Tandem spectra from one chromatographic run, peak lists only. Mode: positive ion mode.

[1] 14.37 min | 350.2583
[
95.0857 = 18.9
99.0207 = 21.8
112.0280 = 97.1
121.0338 = 17.9
131.0015 = 50.0
149.0121 = 24.5
231.1432 = 43.8
350.2570 = 100.0
]

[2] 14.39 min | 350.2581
[
112.0281 = 64.6
121.0331 = 16.5
131.0011 = 38.5
149.0127 = 20.0
223.0485 = 13.7
231.1422 = 53.1
350.2581 = 100.0
]

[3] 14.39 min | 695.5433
[
184.0720 = 4.2
353.2647 = 21.7
354.2693 = 4.6
365.1971 = 4.1
365.2660 = 100.0
366.2693 = 19.7
367.2748 = 2.6
]

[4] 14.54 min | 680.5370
[
231.1431 = 4.5
350.2577 = 21.9
350.7598 = 8.0
351.2615 = 2.1
353.2661 = 100.0
354.2696 = 22.0
515.3948 = 14.1
515.8970 = 7.5
516.3992 = 2.4
]

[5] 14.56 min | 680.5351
[
231.1432 = 4.3
350.2580 = 21.3
350.7598 = 8.3
351.2607 = 2.1
353.2664 = 100.0
354.2698 = 21.0
515.3958 = 12.7
515.8978 = 7.4
516.3992 = 2.6
]

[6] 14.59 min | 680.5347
[
231.1432 = 4.2
350.2581 = 20.0
350.7600 = 8.9
353.2659 = 100.0
354.2699 = 20.3
515.3953 = 11.1
515.8964 = 6.8
516.3980 = 2.5
]

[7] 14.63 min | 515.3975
[
81.0701 = 3.5
85.1013 = 5.1
95.0856 = 3.9
112.0279 = 33.2
121.0331 = 4.6
131.0012 = 16.1
149.0115 = 3.9
223.0486 = 26.0
231.1430 = 42.2
240.1478 = 6.4
295.1939 = 10.4
313.2057 = 12.0
313.2742 = 4.2
331.2161 = 10.4
350.2567 = 100.0
350.7590 = 41.7
351.2603 = 9.6
359.2617 = 4.1
387.2412 = 15.3
405.2540 = 6.0
515.3956 = 54.8
]

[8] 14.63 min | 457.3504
[
144.0807 = 7.1
168.0811 = 6.2
382.3459 = 5.6
438.3383 = 11.0
439.3394 = 5.5
455.3618 = 10.2
457.3492 = 100.0
]

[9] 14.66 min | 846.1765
[
350.2576 = 100.0
350.7594 = 38.9
351.2605 = 11.8
351.7597 = 2.0
352.2556 = 2.9
359.2639 = 4.0
515.3950 = 50.8
515.8972 = 30.4
516.3981 = 12.0
680.5328 = 3.7
681.0349 = 2.5
]

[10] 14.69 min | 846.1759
[
350.2579 = 100.0
350.7597 = 47.0
351.2601 = 8.4
515.3954 = 62.2
515.8965 = 39.9
516.3990 = 12.7
516.8973 = 3.7
680.5346 = 3.9
]

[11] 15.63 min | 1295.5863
[
659.2875 = 100.0
659.7867 = 2.9
660.2907 = 34.7
661.2947 = 6.3
977.4345 = 15.0
977.9371 = 18.1
978.4397 = 10.8
978.9397 = 4.4
1295.5847 = 61.2
]

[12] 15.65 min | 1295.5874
[
659.2872 = 100.0
659.7899 = 2.9
660.2910 = 34.3
661.2933 = 7.1
977.4349 = 15.0
977.9368 = 15.2
978.4383 = 8.9
978.9395 = 4.2
1293.0781 = 2.2
1295.5854 = 52.2
]

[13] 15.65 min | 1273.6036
[
525.1803 = 2.3
581.2432 = 42.9
582.2469 = 11.4
583.2482 = 2.3
637.3054 = 100.0
638.3088 = 33.1
639.3136 = 7.1
1273.6031 = 64.1
]

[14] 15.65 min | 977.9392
[
659.2869 = 100.0
660.2900 = 34.3
661.2936 = 7.4
974.9294 = 4.2
975.4279 = 2.9
977.9376 = 87.0
]

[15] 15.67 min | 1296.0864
[
659.2877 = 100.0
659.7899 = 2.3
660.2908 = 35.7
661.2932 = 7.0
977.4348 = 9.7
977.9368 = 12.7
978.4396 = 6.9
978.9384 = 2.3
1296.0869 = 22.5
]

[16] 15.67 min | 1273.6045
[
581.2435 = 13.2
582.2454 = 4.2
637.3054 = 100.0
638.3087 = 34.2
639.3126 = 6.8
1273.6039 = 58.1
]

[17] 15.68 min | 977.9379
[
659.2875 = 100.0
660.2911 = 37.1
661.2952 = 8.3
974.4271 = 2.5
974.9301 = 4.3
977.9380 = 87.8
]

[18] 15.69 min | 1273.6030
[
581.2437 = 15.7
582.2468 = 4.7
637.3055 = 100.0
638.3089 = 34.0
639.3113 = 7.0
1273.6033 = 43.6
]

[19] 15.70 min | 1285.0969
[
581.2397 = 8.9
637.3041 = 100.0
638.3090 = 33.1
639.3099 = 8.8
659.2866 = 81.9
660.2914 = 27.6
661.2921 = 5.1
966.4462 = 19.0
966.9484 = 15.2
967.4482 = 13.1
1273.6006 = 54.2
1274.6049 = 35.0
1275.6077 = 13.0
1285.0944 = 27.9
]

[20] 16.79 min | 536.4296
[
277.2158 = 8.0
291.2313 = 6.5
292.2380 = 5.8
293.2462 = 7.1
319.2605 = 8.1
324.2261 = 10.2
347.2911 = 11.5
376.3308 = 5.2
415.3557 = 10.1
416.3625 = 8.6
417.3706 = 5.3
419.3497 = 10.4
420.3514 = 3.9
489.4268 = 34.0
490.4303 = 9.0
536.4274 = 100.0
]

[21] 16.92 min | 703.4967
[
124.9993 = 2.8
184.0733 = 44.5
703.4943 = 100.0
]

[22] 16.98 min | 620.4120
[
540.0078 = 27.6
620.4092 = 100.0
]

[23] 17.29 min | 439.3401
[
437.2365 = 3.2
439.3382 = 100.0
]

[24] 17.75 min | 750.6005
[
171.0056 = 2.3
189.0152 = 3.8
301.1415 = 13.3
360.3237 = 2.7
413.2664 = 100.0
414.2692 = 23.9
415.2724 = 3.2
]

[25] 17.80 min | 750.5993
[
189.0167 = 2.8
301.1414 = 12.8
413.2667 = 100.0
414.2698 = 24.0
415.2719 = 3.3
]

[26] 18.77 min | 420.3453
[
114.0917 = 4.4
122.0579 = 15.3
149.0230 = 14.0
420.3436 = 100.0
]

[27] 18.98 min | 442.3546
[
91.0543 = 100.0
92.0578 = 5.7
350.2926 = 8.0
351.2955 = 2.5
442.3544 = 47.4
]

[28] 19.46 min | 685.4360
[
685.4343 = 100.0
]

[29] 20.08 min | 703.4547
[
226.9511 = 3.0
703.4524 = 100.0
]

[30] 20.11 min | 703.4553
[
419.1825 = 1.4
703.4527 = 100.0
]

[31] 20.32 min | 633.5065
[
321.2406 = 3.4
631.4883 = 20.0
633.5059 = 100.0
]

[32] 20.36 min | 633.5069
[
313.2741 = 4.0
631.4918 = 19.9
633.5066 = 100.0
]

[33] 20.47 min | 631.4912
[
319.2254 = 5.1
629.3705 = 23.4
631.4892 = 100.0
]

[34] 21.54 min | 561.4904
[
265.2515 = 4.4
561.4904 = 100.0
]

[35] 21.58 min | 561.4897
[
265.2530 = 4.0
561.4861 = 100.0
]

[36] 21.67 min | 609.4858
[
200.9528 = 4.6
327.2279 = 100.0
328.2318 = 20.7
609.4816 = 87.2
]

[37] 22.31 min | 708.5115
[
383.1422 = 4.4
439.2036 = 25.6
440.2079 = 7.1
495.2664 = 100.0
496.2700 = 28.3
497.2769 = 4.8
551.3286 = 48.4
552.3318 = 16.2
607.3933 = 12.4
608.3953 = 5.3
663.4531 = 70.8
664.4565 = 26.2
665.4594 = 5.3
706.1471 = 9.2
706.4830 = 12.0
706.8154 = 7.6
708.5109 = 90.6
]

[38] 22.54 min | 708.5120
[
439.2024 = 23.3
440.2086 = 6.3
495.2656 = 92.8
496.2693 = 27.7
497.2737 = 4.4
551.3276 = 44.2
552.3317 = 16.3
607.3893 = 18.6
608.3942 = 5.6
663.4510 = 74.6
664.4551 = 30.3
665.4589 = 7.8
706.8148 = 5.1
708.5087 = 100.0
]

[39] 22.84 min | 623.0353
[
393.9740 = 35.9
475.9943 = 30.9
540.0078 = 79.2
558.0148 = 41.7
623.0310 = 100.0
]

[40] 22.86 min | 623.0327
[
331.9525 = 19.3
393.9695 = 35.7
477.9919 = 32.1
540.0086 = 65.7
623.0302 = 100.0
]

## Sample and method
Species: Burkholderia cenocepacia
MS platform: impact II
Method: positive mode, impact II
Medium: synthetic CF sputum medium (SCFM2)
Strain: K56-2
Genotype: wild type
Title: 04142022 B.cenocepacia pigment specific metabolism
